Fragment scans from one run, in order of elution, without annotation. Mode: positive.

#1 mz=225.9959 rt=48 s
DOMINANT (over 30%): 138.9646; 156.9739; 166.9623; 174.9834; 184.9708
INTERMEDIATE (10 to 30%): 120.9522; 158.9923; 175.0113; 202.9786
MINOR (up to 10%): 84.9569; 95.9756; 96.9303; 148.9502; 153.1221; 159.0128; 163.9056; 174.0291; 213.9382

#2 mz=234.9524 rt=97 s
DOMINANT (over 30%): 198.9292; 216.9443; 234.9516
INTERMEDIATE (10 to 30%): 84.9624; 128.0620; 134.9313; 138.9617; 156.9714; 159.1082; 167.9079; 168.0419; 168.9231; 184.9712; 190.9221; 199.9405; 200.9494; 212.9615; 218.1107

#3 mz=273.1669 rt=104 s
DOMINANT (over 30%): 234.9500
INTERMEDIATE (10 to 30%): 198.9325; 216.9414; 218.1048; 233.9122; 252.9612
MINOR (up to 10%): 97.9921; 99.9858; 138.0514; 140.9970; 158.9273; 159.1256; 182.9338; 191.9637; 205.0136; 236.8952; 236.9199; 237.1248

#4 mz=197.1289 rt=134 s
DOMINANT (over 30%): 138.9570; 156.9705; 174.9785; 176.9805
INTERMEDIATE (10 to 30%): 106.9951; 120.9512; 122.9515; 124.1131; 126.0296; 138.9873; 139.0049; 140.9574; 150.9626; 157.9613; 158.9656; 170.9612; 175.9774; 192.9854

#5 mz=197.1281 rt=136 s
DOMINANT (over 30%): 138.9619; 156.9638; 174.9779
INTERMEDIATE (10 to 30%): 47.0357; 90.0273; 106.9899; 116.9777; 120.9514; 122.9476; 126.0809; 132.0314; 134.9397; 135.9387; 139.9645; 154.0734; 168.9191; 175.9759; 176.9781

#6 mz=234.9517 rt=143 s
DOMINANT (over 30%): 234.9512
INTERMEDIATE (10 to 30%): 105.0703; 115.0558; 116.9305; 124.9740; 134.9462; 138.9653; 142.0343; 168.9217; 174.9918; 176.9418; 177.9348; 184.9609; 188.0616; 188.9350; 191.0834; 202.0833; 216.9400

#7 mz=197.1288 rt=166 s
DOMINANT (over 30%): 138.9591; 156.9649; 174.9776
INTERMEDIATE (10 to 30%): 97.0478; 120.9519; 122.9642; 122.9862; 134.9447; 140.9628; 154.0726; 157.9592; 158.9672; 175.9736; 176.9807; 189.9940; 192.9854; 194.9886
MINOR (up to 10%): 106.9925

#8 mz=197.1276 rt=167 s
DOMINANT (over 30%): 120.9549; 138.9532; 156.9713; 174.9757
INTERMEDIATE (10 to 30%): 71.8925; 81.0324; 94.0610; 98.0623; 127.0650; 139.9619; 140.9582; 152.0750; 154.0712; 164.9048; 175.9758; 176.9831; 192.9813; 197.1281

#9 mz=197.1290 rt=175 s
DOMINANT (over 30%): 138.9595; 156.9671; 158.9711; 174.9750; 175.9751
INTERMEDIATE (10 to 30%): 109.0752; 116.9276; 120.9541; 122.9481; 130.8689; 141.1494; 157.9635; 169.1361; 173.9515; 176.9805; 177.0130; 192.9812; 193.9796

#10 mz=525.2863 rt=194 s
DOMINANT (over 30%): 525.2864
INTERMEDIATE (10 to 30%): 91.0810; 129.1034; 246.0729; 305.8964; 315.7021; 323.2227; 339.8921; 379.8361; 381.7602; 387.2605; 387.8554; 403.8376; 408.9151; 409.1362; 417.4250; 449.8203; 460.1625

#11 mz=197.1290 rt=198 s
DOMINANT (over 30%): 120.9529; 156.9637; 174.9742; 176.9823
INTERMEDIATE (10 to 30%): 92.1238; 125.0006; 128.0620; 138.0771; 138.9512; 140.9616; 150.9455; 154.0698; 157.9631; 158.9710; 169.1311; 175.9753; 188.9733; 197.1329

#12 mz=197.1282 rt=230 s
DOMINANT (over 30%): 120.9505; 138.9553; 156.9633; 158.9676; 174.9750; 176.9786
INTERMEDIATE (10 to 30%): 86.9623; 118.9197; 122.9950; 126.0809; 132.9926; 134.9420; 153.0125; 154.0752; 173.9479; 175.0058; 193.9881; 194.9906

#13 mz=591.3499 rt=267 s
DOMINANT (over 30%): 278.1912
INTERMEDIATE (10 to 30%): 233.1329; 279.1937
MINOR (up to 10%): 91.0538; 105.0692; 117.0694; 191.0859; 234.1366

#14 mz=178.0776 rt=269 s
DOMINANT (over 30%): 178.0778
INTERMEDIATE (10 to 30%): 176.0628
MINOR (up to 10%): 76.9233; 84.9569; 91.0550; 106.9905; 124.9762; 128.8596; 133.9780; 135.9434; 139.0530; 151.0640; 152.0641; 158.0242; 163.0847; 169.0623; 170.9640; 174.0510

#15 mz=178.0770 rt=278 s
DOMINANT (over 30%): 178.0787
INTERMEDIATE (10 to 30%): 152.0593; 152.9525
MINOR (up to 10%): 45.9877; 105.0663; 109.0276; 114.0091; 120.0475; 128.0620; 135.0617; 136.8535; 142.0699; 151.0531; 153.0680; 153.9696; 158.9628; 169.1594; 176.0645

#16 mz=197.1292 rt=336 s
DOMINANT (over 30%): 156.9609; 174.9730
INTERMEDIATE (10 to 30%): 98.0590; 100.9882; 116.9789; 134.9415; 136.9790; 138.9531; 143.0096; 153.0681; 161.0624; 161.9694; 165.1449; 169.1336; 175.0797; 175.9831; 176.9767; 192.9814

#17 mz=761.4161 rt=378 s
DOMINANT (over 30%): 84.0421; 86.0954; 129.1022; 185.1299; 187.1444; 201.1239; 227.1754; 231.0799; 244.0922; 248.1075; 275.2150; 284.1615; 298.1048; 298.1424; 315.1281; 359.1377; 456.1483
INTERMEDIATE (10 to 30%): 474.1649

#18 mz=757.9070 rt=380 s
DOMINANT (over 30%): 86.0957; 129.1014; 173.1280; 176.0380; 200.1031; 201.1251; 229.1177; 231.0805; 244.0917; 247.0712; 248.1069; 258.1422; 284.1584; 286.1414; 298.1019; 385.2054; 456.1530; 474.1648

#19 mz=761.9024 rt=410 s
DOMINANT (over 30%): 104.0541; 129.1010; 173.1315; 187.1422; 201.1233; 213.0685; 229.1193; 231.0808; 248.1086; 284.1629; 285.1568; 298.1032; 376.2542; 429.2262; 456.1547; 474.1645
INTERMEDIATE (10 to 30%): 302.1710; 315.1297

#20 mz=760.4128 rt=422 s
DOMINANT (over 30%): 86.0955; 129.1027; 200.1010; 201.1248; 229.1197; 231.0807; 243.1451; 244.0901; 248.1051; 298.1056; 456.1509
INTERMEDIATE (10 to 30%): 227.0688; 231.1509; 266.1591; 286.1444; 315.1390; 342.2029; 474.1659

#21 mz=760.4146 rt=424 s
DOMINANT (over 30%): 86.0959; 129.1013; 187.1429; 201.1241; 229.1167; 231.0819; 244.0914; 248.1046; 284.1597; 298.1036; 312.1634; 315.1298; 316.1493; 483.7906
INTERMEDIATE (10 to 30%): 199.1805; 200.1018; 232.0872; 474.1642

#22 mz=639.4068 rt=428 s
DOMINANT (over 30%): 639.4083
MINOR (up to 10%): 83.0147; 227.1391; 245.1039; 320.8765; 339.2257; 357.2358; 367.8553; 375.2413; 379.1349; 407.7458; 432.6622; 436.8529; 459.8211; 517.3014; 533.7159; 548.5601; 553.2995

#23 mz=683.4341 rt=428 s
DOMINANT (over 30%): 683.4324
MINOR (up to 10%): 111.0440; 158.9601; 168.1007; 270.2914; 357.8734; 363.7110; 414.8738; 429.1752; 434.0072; 454.2919; 503.7947; 504.9778; 529.5768; 567.0442; 646.9526; 648.3743; 669.8192

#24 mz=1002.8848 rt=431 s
DOMINANT (over 30%): 231.0802; 244.0928; 474.1642; 587.2470
INTERMEDIATE (10 to 30%): 104.0532; 129.1005; 229.1181; 230.0960; 248.1067; 315.1312; 341.1265; 359.1362; 376.2505; 456.1541; 457.1397; 475.1665; 559.2495; 588.2526

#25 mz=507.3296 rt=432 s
DOMINANT (over 30%): 507.3276
INTERMEDIATE (10 to 30%): 301.1359
MINOR (up to 10%): 138.1659; 155.0667; 187.0760; 205.0876; 211.1820; 232.0916; 251.0878; 270.9130; 292.8983; 296.8993; 305.0556; 313.2134; 326.9807; 345.2400; 363.8555; 421.2336

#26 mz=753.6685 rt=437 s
DOMINANT (over 30%): 86.0962; 129.1018; 201.1232; 229.1181; 231.0798; 244.0929; 248.1064; 286.1417; 456.1549; 474.1656
INTERMEDIATE (10 to 30%): 161.0920; 199.1811; 203.0851; 213.0700; 284.1609; 298.1026; 315.1298; 359.1372

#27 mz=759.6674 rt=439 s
DOMINANT (over 30%): 86.0940; 129.1021; 159.0907; 176.0395; 200.1043; 201.1227; 202.1249; 213.0700; 227.0617; 231.0791; 243.1443; 244.0908; 246.0991; 284.1591; 298.1014; 315.1302; 456.1517; 474.1628

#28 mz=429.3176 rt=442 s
DOMINANT (over 30%): 324.3274; 429.3195
INTERMEDIATE (10 to 30%): 227.0373; 260.9094; 293.1091; 300.8859; 321.3718; 357.2321; 382.8563; 405.2890; 427.3282
MINOR (up to 10%): 187.1031; 225.1523; 229.0397; 271.9184; 287.9418; 302.1458; 369.2064

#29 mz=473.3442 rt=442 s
DOMINANT (over 30%): 473.3442
INTERMEDIATE (10 to 30%): 188.9486; 201.0197; 205.1075; 208.0275; 221.1392; 227.9548; 229.1540; 243.0201; 262.9330; 298.9304; 315.1901; 330.8707; 335.0859; 358.1293; 386.8732; 435.2134
MINOR (up to 10%): 434.8527

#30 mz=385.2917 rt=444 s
DOMINANT (over 30%): 385.2918
INTERMEDIATE (10 to 30%): 97.1007; 127.0425; 140.0016; 159.1255; 199.0038; 230.0697; 265.1425; 303.1176; 303.1868; 318.7719; 324.3248; 325.8670; 342.2137; 343.2187; 355.2308; 383.3127; 383.3354

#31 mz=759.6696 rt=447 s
DOMINANT (over 30%): 129.1017; 147.1114; 173.1306; 176.0381; 201.1211; 229.1188; 230.0977; 230.1525; 231.0793; 243.1444; 248.1066; 298.1028; 316.1440; 376.2555; 456.1550; 457.1437; 474.1650
INTERMEDIATE (10 to 30%): 185.0747

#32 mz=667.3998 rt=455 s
DOMINANT (over 30%): 667.4001
INTERMEDIATE (10 to 30%): 665.4688
MINOR (up to 10%): 132.0748; 139.0365; 205.1360; 270.9686; 309.1419; 318.2327; 322.8691; 334.8750; 337.2004; 339.1997; 341.1210; 359.2513; 364.0488; 493.2445; 611.7766; 614.3065

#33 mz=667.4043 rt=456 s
DOMINANT (over 30%): 667.4000
INTERMEDIATE (10 to 30%): 109.0982; 355.2125
MINOR (up to 10%): 131.0898; 144.0315; 156.0711; 164.9229; 183.0574; 186.1202; 267.1666; 338.2086; 360.1943; 384.2193; 446.4582; 597.3432; 645.2709; 646.1802; 664.4763

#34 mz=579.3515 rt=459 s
DOMINANT (over 30%): 579.3508
INTERMEDIATE (10 to 30%): 86.0932; 129.1022; 170.0503; 301.1411; 311.2560; 576.4151
MINOR (up to 10%): 90.9787; 143.0693; 171.1096; 296.1293; 300.9829; 318.1480; 320.1083; 342.1870; 399.1974; 401.8630; 429.0483

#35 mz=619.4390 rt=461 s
DOMINANT (over 30%): 540.0021; 619.4366
INTERMEDIATE (10 to 30%): 125.9939; 159.0530; 243.9354; 245.9325; 247.9334; 309.9563; 338.8449; 393.9688; 395.9665; 433.9829; 455.9918; 457.9749; 475.9953; 477.9908; 541.0110; 558.0196

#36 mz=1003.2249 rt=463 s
DOMINANT (over 30%): 101.0743; 129.1022; 231.0828; 244.0910; 315.1287; 341.1327; 474.1650; 475.1634; 587.2480
INTERMEDIATE (10 to 30%): 228.1743; 298.1046; 299.1122; 342.1372; 359.1393; 456.1524; 559.2504; 588.2766; 700.3267

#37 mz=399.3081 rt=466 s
DOMINANT (over 30%): 399.3065
INTERMEDIATE (10 to 30%): 81.0450; 149.0999; 232.0978; 237.1188; 284.2568; 296.2874; 320.9803; 343.2295
MINOR (up to 10%): 132.0887; 171.1356; 184.0486; 215.0682; 267.1634; 285.1960; 295.0424; 309.1877; 397.3445

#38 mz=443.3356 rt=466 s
DOMINANT (over 30%): 443.3327
INTERMEDIATE (10 to 30%): 109.0962; 136.0570; 146.1027; 156.0810; 164.0891; 174.0083; 174.9668; 185.0235; 218.0991; 235.0143; 241.1398; 279.0323; 281.0116; 294.0564; 295.1141; 310.2513; 356.8442

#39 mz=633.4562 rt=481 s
DOMINANT (over 30%): 633.4528
INTERMEDIATE (10 to 30%): 293.8721; 301.1370; 305.2525
MINOR (up to 10%): 147.0004; 165.0224; 248.8908; 265.9818; 287.2407; 302.1488; 320.8839; 343.2172; 346.9174; 407.2005; 472.8288; 520.7712; 538.7527; 549.4410

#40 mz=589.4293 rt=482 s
DOMINANT (over 30%): 589.4272
INTERMEDIATE (10 to 30%): 311.2614
MINOR (up to 10%): 158.0992; 181.0189; 290.0339; 294.8546; 294.9536; 313.6782; 317.2508; 322.2351; 343.2247; 349.3025; 363.8633; 382.1607; 396.2476; 426.3799; 463.2128; 496.2916

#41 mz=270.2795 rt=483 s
DOMINANT (over 30%): 107.0854; 111.0808; 131.0880; 149.0949; 155.0866; 189.1272; 201.1609; 258.1987; 270.2802
INTERMEDIATE (10 to 30%): 105.0723; 111.0085; 145.1029; 147.1125; 147.1266; 162.1098; 163.1120; 163.1532; 188.1189

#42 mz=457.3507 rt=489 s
DOMINANT (over 30%): 457.3496
INTERMEDIATE (10 to 30%): 153.0164; 285.1790; 343.2199
MINOR (up to 10%): 108.0417; 151.1141; 156.0337; 168.9966; 178.9678; 227.0793; 270.1184; 299.1918; 301.1447; 331.2300; 340.8787; 355.2234; 386.1581; 450.1746

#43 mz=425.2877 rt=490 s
DOMINANT (over 30%): 425.2856
INTERMEDIATE (10 to 30%): 95.0818; 106.0609; 121.0647; 148.9857; 163.1100; 173.1360; 186.1065; 229.2022; 240.9192; 282.9108; 313.8822; 337.2512; 342.8416
MINOR (up to 10%): 212.0409; 329.0761; 337.1938; 355.2310

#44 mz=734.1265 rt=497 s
DOMINANT (over 30%): 86.0959; 129.1025; 147.1147; 185.1622; 201.1206; 213.0620; 218.1512; 231.0798; 254.1507; 261.1568; 270.1772; 316.1681; 327.2359; 344.1631; 439.3040; 466.3036; 484.3035; 583.2861

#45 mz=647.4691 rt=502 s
DOMINANT (over 30%): 647.4683
INTERMEDIATE (10 to 30%): 301.2083; 321.2372; 347.1841; 370.2073; 525.3348
MINOR (up to 10%): 138.0185; 156.0161; 191.1034; 255.0531; 289.0320; 299.2016; 346.1973; 348.1894; 351.2532; 367.1156; 422.3573; 645.7693

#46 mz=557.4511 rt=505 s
DOMINANT (over 30%): 301.2119
INTERMEDIATE (10 to 30%): 302.2148
MINOR (up to 10%): 186.0930; 196.8978; 303.2156; 331.2724

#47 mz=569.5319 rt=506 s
DOMINANT (over 30%): 113.0748; 569.5305
INTERMEDIATE (10 to 30%): 72.0662; 85.1035; 101.0445; 110.1053; 117.0754; 127.0963; 131.0865; 145.1117; 149.0997; 191.1822; 221.1510; 313.2946; 315.1922; 317.2528; 551.5212; 552.5212

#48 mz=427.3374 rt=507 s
DOMINANT (over 30%): 427.3380
INTERMEDIATE (10 to 30%): 324.3329
MINOR (up to 10%): 107.0459; 136.0592; 139.0857; 162.0681; 183.1487; 184.1751; 241.2012; 261.1438; 291.1735; 295.1886; 333.0874; 351.2330; 359.2889; 366.3395; 424.4809; 425.2875

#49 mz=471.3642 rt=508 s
DOMINANT (over 30%): 471.3662
INTERMEDIATE (10 to 30%): 134.0953; 163.0769; 213.0465; 343.2366; 350.2018; 469.2948
MINOR (up to 10%): 113.0581; 134.8468; 158.9701; 189.0169; 200.9295; 215.1408; 217.0403; 272.1774; 386.2087; 392.1541; 405.2889

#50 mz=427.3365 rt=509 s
DOMINANT (over 30%): 427.3366
INTERMEDIATE (10 to 30%): 201.0873; 302.2114; 313.2061; 361.3341; 425.4883
MINOR (up to 10%): 60.0566; 171.0132; 172.1694; 218.0841; 279.7795; 300.2000; 301.1445; 359.2060; 360.8392; 389.2894; 424.4899; 425.2771

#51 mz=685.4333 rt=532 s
DOMINANT (over 30%): 685.4316
INTERMEDIATE (10 to 30%): 360.3148
MINOR (up to 10%): 195.1388; 218.9335; 221.0033; 245.2255; 270.9752; 313.1852; 322.6990; 329.1699; 351.1587; 364.8607; 375.2242; 400.8669; 484.1915; 616.7530; 666.4489; 683.5026

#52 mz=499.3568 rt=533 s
DOMINANT (over 30%): 499.3589
INTERMEDIATE (10 to 30%): 158.9612; 161.0171; 179.1221; 193.0229; 199.0039; 240.9191; 264.9711; 322.8794; 323.8714
MINOR (up to 10%): 156.9663; 178.1284; 226.9475; 241.0902; 281.1847; 305.2466; 374.2390; 496.3489

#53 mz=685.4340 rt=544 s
DOMINANT (over 30%): 685.4346
MINOR (up to 10%): 169.0277; 195.1397; 260.9512; 288.1544; 289.2151; 329.2471; 333.1747; 358.2273; 387.2802; 392.9854; 478.2476; 509.9312; 574.3917; 619.4664; 619.5430; 683.2792; 683.4351

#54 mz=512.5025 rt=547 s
DOMINANT (over 30%): 256.2621; 283.2628; 311.2902; 512.5087
INTERMEDIATE (10 to 30%): 88.0726; 162.9020; 223.0949; 228.2323; 253.1208; 256.8093; 257.2684; 258.1076; 274.2773; 284.2612; 285.2616; 327.2341; 382.3318; 510.3273

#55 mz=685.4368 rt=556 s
DOMINANT (over 30%): 685.4326
INTERMEDIATE (10 to 30%): 90.9711; 148.1281; 189.0389; 229.0940; 284.8167; 297.2318; 315.1974; 346.7842; 364.9637; 366.8080; 373.0556; 384.7026; 394.8163; 453.0307; 599.1470; 654.8401; 683.4259

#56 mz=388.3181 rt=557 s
DOMINANT (over 30%): 149.0242
INTERMEDIATE (10 to 30%): 161.1027; 167.0330; 175.0875; 183.0572; 186.0142; 341.2420; 342.3054
MINOR (up to 10%): 137.0953; 147.0773; 192.9979; 221.0032; 226.9983; 262.2243; 269.1521; 333.2761; 356.1906; 386.2360

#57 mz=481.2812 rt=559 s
DOMINANT (over 30%): 481.2841
MINOR (up to 10%): 167.9901; 173.1358; 200.2002; 201.1211; 214.1417; 217.0871; 241.0344; 283.0911; 284.8130; 288.2048; 298.2741; 313.0337; 340.8491; 365.2557; 388.9168; 421.2064; 433.2082

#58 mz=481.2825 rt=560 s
DOMINANT (over 30%): 481.2808
INTERMEDIATE (10 to 30%): 184.8873; 302.8859; 316.1262; 343.2186; 345.7593; 447.2605; 462.3998; 478.3230; 479.3133
MINOR (up to 10%): 173.0941; 277.0398; 301.1171; 303.0277; 343.2576; 346.7914; 347.2469; 393.2455

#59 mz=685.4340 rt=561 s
DOMINANT (over 30%): 685.4360
INTERMEDIATE (10 to 30%): 93.0707; 184.8815; 194.1237; 283.0178; 287.0857; 297.9689; 305.9034; 346.7618; 386.8968; 389.3367; 474.1956; 683.4385
MINOR (up to 10%): 273.9514; 302.7233; 417.7215; 477.1179; 577.3684

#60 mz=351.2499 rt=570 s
DOMINANT (over 30%): 88.0837; 88.1117; 113.0093; 130.1219; 144.1412; 149.0221; 149.0585; 159.0880; 186.1852; 220.0556; 227.1212; 230.1331; 232.1279; 233.1284; 267.2216; 284.2937; 307.1738; 336.3545

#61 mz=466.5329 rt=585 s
DOMINANT (over 30%): 466.5336
INTERMEDIATE (10 to 30%): 100.9924; 135.0086; 137.1281; 162.8995; 173.0864; 179.0717; 184.9261; 242.8500; 247.8039; 297.1222; 329.0548; 334.2826; 375.1937; 395.2195; 422.2768; 429.3036; 451.0063

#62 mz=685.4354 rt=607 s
DOMINANT (over 30%): 685.4313
INTERMEDIATE (10 to 30%): 135.1218; 243.9445; 683.4307
MINOR (up to 10%): 97.0655; 159.0706; 163.0035; 181.9536; 190.8960; 191.8965; 201.0509; 207.0339; 221.1630; 235.0935; 359.0895; 440.2047; 683.0820; 683.5147

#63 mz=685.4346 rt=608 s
DOMINANT (over 30%): 685.4368
INTERMEDIATE (10 to 30%): 90.9751; 166.0946; 183.0739; 184.8833; 186.9025; 194.0827; 221.0010; 249.0608; 284.8140; 342.7762; 347.1442; 374.2401; 417.2597; 506.3387; 555.3904; 643.5867; 683.4385

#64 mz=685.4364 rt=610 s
DOMINANT (over 30%): 685.4371
INTERMEDIATE (10 to 30%): 683.4361
MINOR (up to 10%): 127.0385; 165.0126; 168.9868; 184.8832; 253.0359; 277.2028; 311.1595; 351.2528; 362.9280; 370.6950; 483.2572; 497.3118; 515.1443; 526.3401; 598.3895; 661.9677

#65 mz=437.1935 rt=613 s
DOMINANT (over 30%): 437.1926
INTERMEDIATE (10 to 30%): 109.1003; 135.0040; 158.9654; 162.9985; 200.0038; 232.0978; 233.0759; 234.0828; 252.0876; 255.0475; 285.2498; 302.1774; 327.2328; 391.3167; 399.3126; 435.2679; 435.3693

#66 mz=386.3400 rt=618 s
DOMINANT (over 30%): 386.3419
INTERMEDIATE (10 to 30%): 189.1154; 324.3249; 345.2145; 384.3109
MINOR (up to 10%): 158.9678; 178.8987; 184.8882; 209.1848; 221.0064; 239.1250; 249.1418; 271.1671; 299.1403; 299.2057; 329.2097; 347.1470; 384.3708

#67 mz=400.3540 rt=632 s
DOMINANT (over 30%): 400.3554
INTERMEDIATE (10 to 30%): 172.1306
MINOR (up to 10%): 106.0688; 121.0664; 162.9995; 163.9993; 204.1059; 229.1172; 231.1544; 244.1611; 258.1831; 264.9832; 273.2139; 283.0904; 284.2557; 297.1552; 379.7263; 398.2844

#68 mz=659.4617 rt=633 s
DOMINANT (over 30%): 659.4633
INTERMEDIATE (10 to 30%): 657.3836
MINOR (up to 10%): 96.9242; 158.9665; 194.1230; 217.9778; 220.0520; 241.0809; 247.2023; 318.2423; 323.1909; 341.1970; 355.1324; 451.0719; 459.4150; 488.7850; 491.2978; 572.1335

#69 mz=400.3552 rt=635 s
DOMINANT (over 30%): 172.1358; 400.3557
INTERMEDIATE (10 to 30%): 132.9970; 162.0528; 167.0612; 184.2047; 188.1077; 233.0757; 271.2007; 283.1580; 302.2527; 309.1841; 333.0364; 345.2247; 348.1139; 363.6541; 380.3231; 398.3470

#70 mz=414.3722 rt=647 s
DOMINANT (over 30%): 414.3704
INTERMEDIATE (10 to 30%): 325.2088
MINOR (up to 10%): 82.9478; 117.0863; 119.0891; 147.0148; 192.0879; 241.1182; 245.1105; 255.0283; 257.1088; 287.1432; 299.0098; 325.1537; 327.1966; 367.2461; 371.1729; 398.3573

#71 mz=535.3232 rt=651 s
DOMINANT (over 30%): 535.3235
INTERMEDIATE (10 to 30%): 156.0290; 158.9669; 162.9978; 170.0504; 195.1252; 208.9407; 255.1302; 284.8137; 289.1006; 301.2035; 325.2114; 351.2223; 380.8642; 402.1622; 409.1933; 494.3234
MINOR (up to 10%): 99.9860

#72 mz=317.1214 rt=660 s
DOMINANT (over 30%): 317.1187
INTERMEDIATE (10 to 30%): 225.1482; 237.1095; 256.1214; 270.8803; 292.0992; 305.8165; 315.1723; 315.3526
MINOR (up to 10%): 133.9296; 191.9114; 242.1254; 246.2040; 257.2266; 263.1201; 271.1028; 271.1519; 279.1350

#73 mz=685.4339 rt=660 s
DOMINANT (over 30%): 685.4346
MINOR (up to 10%): 158.9602; 184.8881; 216.9232; 217.0433; 228.0390; 261.1086; 268.8164; 314.9362; 327.9591; 504.7371; 507.0443; 533.3490; 574.3773; 605.4110; 682.1208; 683.3104; 683.4390

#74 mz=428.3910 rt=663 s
DOMINANT (over 30%): 428.3900
INTERMEDIATE (10 to 30%): 158.9695
MINOR (up to 10%): 90.9742; 120.9842; 153.0219; 185.1160; 191.0264; 198.0935; 243.1420; 269.1141; 278.1936; 299.1930; 302.1091; 324.3255; 360.2897; 361.0713; 418.1906; 426.8658

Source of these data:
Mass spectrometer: maXis
Run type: blank
Method: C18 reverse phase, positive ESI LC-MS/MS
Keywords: Metabolomics
Accession: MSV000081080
